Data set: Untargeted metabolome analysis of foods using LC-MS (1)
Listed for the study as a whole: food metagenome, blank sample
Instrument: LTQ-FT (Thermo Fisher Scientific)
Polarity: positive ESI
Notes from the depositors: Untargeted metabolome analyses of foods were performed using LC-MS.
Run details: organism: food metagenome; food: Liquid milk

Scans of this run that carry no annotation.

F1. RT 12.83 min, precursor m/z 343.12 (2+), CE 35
324.873 999
162.894 94
180.877 41
270.749 38
306.912 32

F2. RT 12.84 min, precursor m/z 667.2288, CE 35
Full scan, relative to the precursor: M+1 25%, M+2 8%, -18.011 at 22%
648.944 999
487.321 549
325.079 276
366.161 169
324.312 125
547.279 97
512.442 89
504.758 84
648.228 76
343.179 64

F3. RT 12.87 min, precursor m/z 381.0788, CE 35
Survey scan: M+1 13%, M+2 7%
363.167 999
301.565 796
296.910 583
339.740 238

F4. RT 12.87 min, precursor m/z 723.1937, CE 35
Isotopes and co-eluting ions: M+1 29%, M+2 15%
382.228 999
583.649 428
381.231 317
615.227 210
502.951 158
552.725 146
558.777 135
626.250 131

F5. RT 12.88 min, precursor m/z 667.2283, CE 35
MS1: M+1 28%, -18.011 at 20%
648.736 999
324.393 288
487.004 240
591.802 225
568.995 166
600.982 146
505.009 130
343.076 125
495.550 74
584.843 71

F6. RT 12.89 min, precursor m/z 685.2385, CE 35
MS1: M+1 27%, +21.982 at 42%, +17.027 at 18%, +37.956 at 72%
404.942 999
568.353 929
343.322 873
628.221 624
517.378 464
344.392 326
525.133 296
440.980 261
668.091 255
260.052 250

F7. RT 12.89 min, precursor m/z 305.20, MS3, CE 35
245.061 999
185.029 74
287.202 57

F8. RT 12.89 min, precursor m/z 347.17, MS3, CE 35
203.044 999
287.288 903
317.163 844
299.238 737
184.744 695

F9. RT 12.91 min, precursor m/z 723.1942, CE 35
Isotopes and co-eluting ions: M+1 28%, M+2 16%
381.067 999
382.096 833
664.128 151
450.551 107

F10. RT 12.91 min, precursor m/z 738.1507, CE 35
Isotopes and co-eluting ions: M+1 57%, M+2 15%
456.139 999
720.224 237
438.137 89
678.976 83
396.092 82
618.575 57
379.112 54
619.222 48
396.967 48
677.971 47

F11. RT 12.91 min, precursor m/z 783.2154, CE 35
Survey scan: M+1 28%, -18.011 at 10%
747.093 999
440.981 527
763.179 487
722.898 251
386.849 215

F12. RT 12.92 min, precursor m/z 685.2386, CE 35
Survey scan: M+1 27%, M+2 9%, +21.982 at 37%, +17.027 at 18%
628.072 999
568.128 526
669.221 431
404.928 414
650.682 337
567.089 210
487.754 194
599.411 125
345.132 110
643.432 92

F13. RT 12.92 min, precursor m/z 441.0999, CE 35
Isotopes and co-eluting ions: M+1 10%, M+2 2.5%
343.016 999
395.117 904
365.217 248
380.980 159
423.065 123
325.046 112
405.218 89
278.969 84
362.394 77
334.800 58

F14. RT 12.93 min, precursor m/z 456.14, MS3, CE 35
438.221 999
396.980 919
337.007 711
319.128 277
215.673 222
210.195 207
349.162 206
338.127 177
379.233 165
277.261 165

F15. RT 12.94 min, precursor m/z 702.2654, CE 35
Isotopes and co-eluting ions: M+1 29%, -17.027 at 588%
684.050 999
684.895 403
594.043 392
645.915 380
321.061 163

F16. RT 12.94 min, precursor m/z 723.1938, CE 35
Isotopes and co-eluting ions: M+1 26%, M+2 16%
381.108 999
499.611 512
613.377 344
552.289 317
603.787 125
618.265 92

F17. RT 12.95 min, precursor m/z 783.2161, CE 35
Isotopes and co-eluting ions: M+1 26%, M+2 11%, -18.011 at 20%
441.204 999
497.197 513
746.923 429
501.261 149
439.105 85

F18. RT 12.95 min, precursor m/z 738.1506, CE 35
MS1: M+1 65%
456.056 999
720.099 303
619.016 168
679.034 135
438.176 130
617.463 126
618.114 77
709.007 53
396.245 51
702.348 32

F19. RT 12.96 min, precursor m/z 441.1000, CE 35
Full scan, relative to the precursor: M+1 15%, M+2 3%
342.857 999
395.057 554
344.061 87
277.026 56
423.374 48
405.213 45
163.157 33

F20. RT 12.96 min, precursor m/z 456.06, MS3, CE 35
397.074 999
438.123 812
336.956 408
277.117 171
293.957 154
383.271 154
330.860 136
275.765 129
396.135 126
377.731 106

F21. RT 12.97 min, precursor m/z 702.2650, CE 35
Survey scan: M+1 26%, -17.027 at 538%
359.932 999
499.042 568
324.431 272
412.146 197

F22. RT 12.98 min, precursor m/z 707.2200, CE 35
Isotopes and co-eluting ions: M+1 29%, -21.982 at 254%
365.168 999
366.222 745

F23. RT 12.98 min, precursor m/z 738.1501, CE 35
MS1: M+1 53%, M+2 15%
456.073 999
438.153 98
679.132 88
395.996 77
720.147 76
617.931 54
619.185 39
558.131 38

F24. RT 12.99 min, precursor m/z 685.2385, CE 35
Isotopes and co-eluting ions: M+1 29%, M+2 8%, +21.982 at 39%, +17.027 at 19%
628.081 999
405.143 435
627.014 396
669.037 308
650.831 224
567.683 157
524.957 156
666.670 124
489.041 110
568.384 107

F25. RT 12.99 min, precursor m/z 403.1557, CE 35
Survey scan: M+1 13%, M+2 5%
343.138 999
324.989 175
305.166 162
366.936 116
384.938 101
356.863 98
301.798 85
245.194 83
272.802 56
324.204 46

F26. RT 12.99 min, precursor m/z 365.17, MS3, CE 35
347.220 999
306.322 528
305.122 483
348.174 300
185.127 123
342.839 101
203.034 97
245.319 34
204.377 33
200.874 31

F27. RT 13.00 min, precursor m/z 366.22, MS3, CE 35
348.176 999
306.032 670
305.260 291
204.143 137
98.962 107

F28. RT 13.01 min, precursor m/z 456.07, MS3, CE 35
336.876 999
396.933 807
438.202 674
288.125 173
275.967 112
258.278 87
379.150 74
385.720 62
331.168 61
349.170 55

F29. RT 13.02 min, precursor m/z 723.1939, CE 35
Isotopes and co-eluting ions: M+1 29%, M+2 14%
381.185 999
625.483 88
492.070 56
662.852 45
559.922 38

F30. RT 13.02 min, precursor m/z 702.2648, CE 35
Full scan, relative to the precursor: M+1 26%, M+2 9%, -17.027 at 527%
277.245 999
400.882 782
684.869 659
360.115 287

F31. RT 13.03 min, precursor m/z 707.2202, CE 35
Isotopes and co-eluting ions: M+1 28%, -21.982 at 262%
365.227 999
366.295 636

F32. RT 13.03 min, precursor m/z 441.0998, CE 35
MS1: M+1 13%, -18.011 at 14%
342.877 999
395.086 733
324.751 101
364.985 81
381.218 59
397.059 34

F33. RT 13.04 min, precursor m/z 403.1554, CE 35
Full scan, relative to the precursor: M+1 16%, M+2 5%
342.910 999
384.982 183
325.111 151
305.047 113
367.231 63
324.328 54
288.137 39

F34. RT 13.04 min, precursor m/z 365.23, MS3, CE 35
347.168 999
305.165 943
202.996 708
306.227 439
348.220 154
275.127 86
203.997 73
245.261 53
185.111 49

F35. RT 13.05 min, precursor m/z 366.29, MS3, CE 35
348.281 999
306.100 979
347.466 289
305.263 287
139.132 152
246.221 139
202.715 67
203.899 39

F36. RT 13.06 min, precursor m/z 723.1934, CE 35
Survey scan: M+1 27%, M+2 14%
381.179 999
625.160 141
416.781 58
300.170 35

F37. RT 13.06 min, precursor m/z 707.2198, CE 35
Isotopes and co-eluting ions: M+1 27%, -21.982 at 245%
365.142 999
366.276 712

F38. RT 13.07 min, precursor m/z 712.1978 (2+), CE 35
739.291 999
541.027 958
369.961 520
343.148 378
324.772 324
694.158 255
541.657 172
683.534 162
685.191 142
693.510 111

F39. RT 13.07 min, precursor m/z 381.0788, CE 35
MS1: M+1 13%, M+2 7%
273.160 999
362.987 688
138.153 557
364.314 542
365.317 420
307.142 339
328.022 280
346.188 182
317.818 176

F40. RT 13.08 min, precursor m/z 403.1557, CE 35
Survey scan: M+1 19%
342.833 999
385.153 210
305.268 187
324.702 157
365.319 135
328.988 126
368.017 113
288.693 107
268.958 106
313.024 105

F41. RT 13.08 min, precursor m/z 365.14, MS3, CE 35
305.020 999
306.164 237
348.142 231
185.140 120
347.209 40

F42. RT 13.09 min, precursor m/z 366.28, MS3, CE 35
306.148 999
348.054 679
305.114 404
336.173 349
204.149 187
203.059 81
275.307 36

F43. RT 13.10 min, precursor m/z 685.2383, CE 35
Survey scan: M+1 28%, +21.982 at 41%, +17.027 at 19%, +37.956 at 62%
666.704 999
343.016 726
648.901 450
486.592 223
667.393 189
325.246 177
489.330 77
468.853 42
471.084 39
569.027 38

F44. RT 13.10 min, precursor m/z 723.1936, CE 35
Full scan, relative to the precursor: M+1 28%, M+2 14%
381.223 999
693.513 90
624.378 67

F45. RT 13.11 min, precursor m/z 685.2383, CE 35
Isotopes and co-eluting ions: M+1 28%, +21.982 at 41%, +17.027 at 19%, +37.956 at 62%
668.147 999
566.261 673
488.005 609
643.078 554
228.967 325
394.974 224
342.899 213
444.403 130

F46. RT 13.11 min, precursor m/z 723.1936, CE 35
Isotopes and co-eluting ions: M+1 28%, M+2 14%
383.274 999
381.116 410
420.040 380
626.952 241
479.196 220
448.795 87
233.863 72

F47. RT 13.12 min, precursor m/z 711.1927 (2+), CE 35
541.237 999
739.115 902
540.374 222
343.184 149
693.646 125
342.539 119
370.295 111
352.229 84
542.968 64
397.064 50

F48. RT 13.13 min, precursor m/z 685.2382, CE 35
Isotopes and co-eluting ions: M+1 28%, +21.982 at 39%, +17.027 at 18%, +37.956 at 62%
666.889 999
343.038 640
648.783 343
324.964 235
486.869 226
341.954 99
464.317 81
276.182 75
551.726 74
403.318 65

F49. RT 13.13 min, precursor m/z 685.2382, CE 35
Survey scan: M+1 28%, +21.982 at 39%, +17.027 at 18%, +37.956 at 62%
566.169 999
649.437 213
404.486 201
344.101 195
539.641 187
640.066 165
325.308 165
667.359 147
668.107 117
478.459 109

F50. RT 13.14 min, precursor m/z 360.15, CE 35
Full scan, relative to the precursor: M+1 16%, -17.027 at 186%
342.954 999
270.215 243
324.164 145
259.081 51
294.048 43
325.109 32

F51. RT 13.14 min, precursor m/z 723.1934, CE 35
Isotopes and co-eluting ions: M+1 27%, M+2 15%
383.162 999
620.379 923
382.462 553
707.351 447
544.455 393
562.115 367
325.179 341
541.616 272
381.101 258
604.330 228

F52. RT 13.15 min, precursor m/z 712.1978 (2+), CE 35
541.103 999
739.082 609
325.036 115
370.167 85
396.972 80
737.083 69
619.256 65
343.080 61
613.976 60
679.080 53

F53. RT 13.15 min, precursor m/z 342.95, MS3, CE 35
324.859 999
109.069 278
162.660 212
264.162 153
221.930 74

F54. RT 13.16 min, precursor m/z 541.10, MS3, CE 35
324.798 999
161.898 441
369.188 357

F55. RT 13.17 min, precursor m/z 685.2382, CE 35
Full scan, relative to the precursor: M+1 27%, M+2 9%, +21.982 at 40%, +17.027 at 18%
666.690 999
504.985 563
649.100 538
343.196 292
324.756 209
320.090 146
486.776 136
411.008 123
528.718 97
665.707 86

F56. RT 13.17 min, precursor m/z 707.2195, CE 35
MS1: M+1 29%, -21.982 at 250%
365.179 999

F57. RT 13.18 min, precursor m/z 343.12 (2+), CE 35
324.979 999
162.922 146
324.344 114
180.365 113
271.061 77
290.253 32

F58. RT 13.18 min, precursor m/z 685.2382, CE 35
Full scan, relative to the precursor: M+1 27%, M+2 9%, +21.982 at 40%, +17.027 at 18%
667.951 999
376.110 198
483.104 197
666.780 180
488.107 149
343.975 119
404.127 79

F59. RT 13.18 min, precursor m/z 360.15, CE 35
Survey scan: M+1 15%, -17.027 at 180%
343.051 999
342.415 210
324.288 130
270.201 115
288.969 75
314.111 63

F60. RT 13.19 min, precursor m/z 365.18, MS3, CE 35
305.122 999
347.172 992
203.060 125
185.015 114
245.222 33

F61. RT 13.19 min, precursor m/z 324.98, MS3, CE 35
281.286 999
263.359 720
306.524 387
266.924 310
289.177 182

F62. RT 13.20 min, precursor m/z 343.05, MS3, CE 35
324.819 999
299.160 299
297.044 240
211.031 203

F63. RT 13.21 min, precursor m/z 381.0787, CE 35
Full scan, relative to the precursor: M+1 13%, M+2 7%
371.243 999
363.212 998
316.286 282
372.073 270
307.370 237
345.275 197
298.742 189
261.081 184
354.347 125
187.070 112

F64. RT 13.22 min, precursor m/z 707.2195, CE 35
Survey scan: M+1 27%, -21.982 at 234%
365.179 999

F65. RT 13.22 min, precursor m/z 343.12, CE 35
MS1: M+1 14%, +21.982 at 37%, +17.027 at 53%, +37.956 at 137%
324.948 999
163.024 63
297.168 46
299.250 37

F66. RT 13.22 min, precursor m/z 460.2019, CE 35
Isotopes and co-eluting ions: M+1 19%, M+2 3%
324.900 999
342.965 718
162.900 421
324.163 85
288.712 57
306.824 52
442.037 45
144.942 34

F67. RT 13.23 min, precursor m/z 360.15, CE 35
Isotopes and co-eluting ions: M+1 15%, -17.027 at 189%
343.096 999
342.388 322
270.173 130
325.187 68
258.951 57
294.043 48
354.123 44
288.902 34

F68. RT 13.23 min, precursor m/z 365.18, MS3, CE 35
305.204 999
347.150 785
203.074 126
245.103 74
184.916 43

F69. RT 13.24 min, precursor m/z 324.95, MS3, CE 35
162.377 999
289.222 402
306.794 268
156.010 253
96.843 162
163.146 115
264.323 70

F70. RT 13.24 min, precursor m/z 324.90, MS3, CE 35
162.951 999
144.838 249
96.965 140

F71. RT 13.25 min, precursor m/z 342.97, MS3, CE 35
325.067 999

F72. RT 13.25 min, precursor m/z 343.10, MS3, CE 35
324.986 999
163.147 76

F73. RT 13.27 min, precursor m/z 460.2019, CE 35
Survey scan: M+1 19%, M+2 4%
324.957 999
342.913 655
162.851 335
324.250 108
306.713 67
342.280 64
144.857 37
288.950 36
271.051 33
442.137 31

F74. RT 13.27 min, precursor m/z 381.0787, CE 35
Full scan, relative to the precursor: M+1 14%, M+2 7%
371.821 999
258.080 447
362.973 306
316.266 195
298.866 183
307.785 174
317.204 131
372.458 130
261.177 102
186.954 94

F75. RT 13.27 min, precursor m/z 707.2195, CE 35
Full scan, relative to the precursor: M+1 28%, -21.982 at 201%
365.142 999

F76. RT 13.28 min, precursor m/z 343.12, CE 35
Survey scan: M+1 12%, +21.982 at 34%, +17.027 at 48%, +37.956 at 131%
324.871 999
162.802 158
299.163 36
306.314 31
122.912 31

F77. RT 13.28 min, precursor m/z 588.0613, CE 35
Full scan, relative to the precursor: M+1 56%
544.105 999
396.055 229
570.252 166
290.191 131
335.905 83
426.227 76
302.179 68
397.083 66
569.265 64
525.983 55

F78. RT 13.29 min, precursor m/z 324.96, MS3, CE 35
162.948 999
144.908 760
288.330 655
270.831 357

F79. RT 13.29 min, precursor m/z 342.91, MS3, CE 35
325.110 999
324.509 768
162.939 275

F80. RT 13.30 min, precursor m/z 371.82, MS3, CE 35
343.489 999
354.144 659
225.927 581

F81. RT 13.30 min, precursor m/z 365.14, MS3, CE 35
305.140 999
347.101 817
203.077 115
245.163 30

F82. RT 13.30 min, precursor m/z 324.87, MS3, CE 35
281.135 999
306.831 421
289.112 290
116.809 278
144.824 222

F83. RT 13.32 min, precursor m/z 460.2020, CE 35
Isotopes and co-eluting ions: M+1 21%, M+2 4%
324.873 999
343.026 519
162.908 244
342.314 52
306.871 52
270.954 41
288.987 34

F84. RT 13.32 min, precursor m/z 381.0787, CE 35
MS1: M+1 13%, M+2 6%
371.249 999
371.981 601
363.880 571
363.004 472
237.228 320
298.903 296
343.995 259
258.161 250
261.274 245
344.840 173

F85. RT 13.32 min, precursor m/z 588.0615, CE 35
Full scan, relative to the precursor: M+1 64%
544.088 999
395.012 116
275.975 110
396.163 108
335.080 77
274.902 55
398.106 51
304.224 49
335.976 44
526.386 40

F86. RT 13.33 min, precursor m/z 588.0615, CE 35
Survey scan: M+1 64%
397.002 999
336.917 388
277.031 307
571.118 159
427.175 106
330.928 70
529.096 69
348.970 56
319.126 52
553.068 42

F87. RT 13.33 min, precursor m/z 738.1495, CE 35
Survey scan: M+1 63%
456.131 999
719.972 206
619.073 199
679.289 190
396.103 128
438.187 101
485.983 43
545.978 37
566.617 33
521.883 31

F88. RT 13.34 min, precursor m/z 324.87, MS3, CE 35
162.839 999
279.409 150
144.787 72
271.147 53

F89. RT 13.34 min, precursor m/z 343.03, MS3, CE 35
325.011 999
324.395 56

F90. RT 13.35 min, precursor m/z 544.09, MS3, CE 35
398.058 999
526.046 533
276.196 499
290.125 442
306.076 377
420.849 368
269.940 360
287.419 292
227.991 250
302.148 238

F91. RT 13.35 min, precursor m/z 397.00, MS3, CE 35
336.891 999
331.023 440
277.047 383
319.005 113
349.053 110
378.949 75
288.599 33
306.974 32

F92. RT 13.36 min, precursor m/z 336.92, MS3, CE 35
277.074 999

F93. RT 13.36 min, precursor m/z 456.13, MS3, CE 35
397.043 999
343.366 384
311.838 277
438.193 270
294.075 108
336.816 70

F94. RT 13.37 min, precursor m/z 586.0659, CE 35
544.070 999
396.202 308
394.932 232
485.242 187
275.065 72
570.073 65
276.089 58
336.096 51
337.147 51
569.043 47

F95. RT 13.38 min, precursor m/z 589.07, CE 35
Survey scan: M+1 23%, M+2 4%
397.046 999
336.863 412
277.095 234
571.046 161
330.938 114
545.040 79
427.153 70
379.019 55
349.000 52
319.255 34

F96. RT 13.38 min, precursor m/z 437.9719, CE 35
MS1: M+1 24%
393.979 999

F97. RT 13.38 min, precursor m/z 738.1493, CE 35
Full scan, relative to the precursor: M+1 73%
456.114 999
678.969 164
720.110 153
396.124 108
619.032 101
438.070 53
693.886 46
618.071 41
539.973 38
558.163 35

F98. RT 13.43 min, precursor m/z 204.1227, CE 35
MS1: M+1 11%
145.027 999
84.971 655
59.982 83

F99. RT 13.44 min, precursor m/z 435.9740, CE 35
393.997 999

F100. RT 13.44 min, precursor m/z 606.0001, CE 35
588.329 999
438.205 982
566.983 468
484.161 406
471.892 263
589.607 263
411.740 252
388.323 251
479.564 232
596.616 201
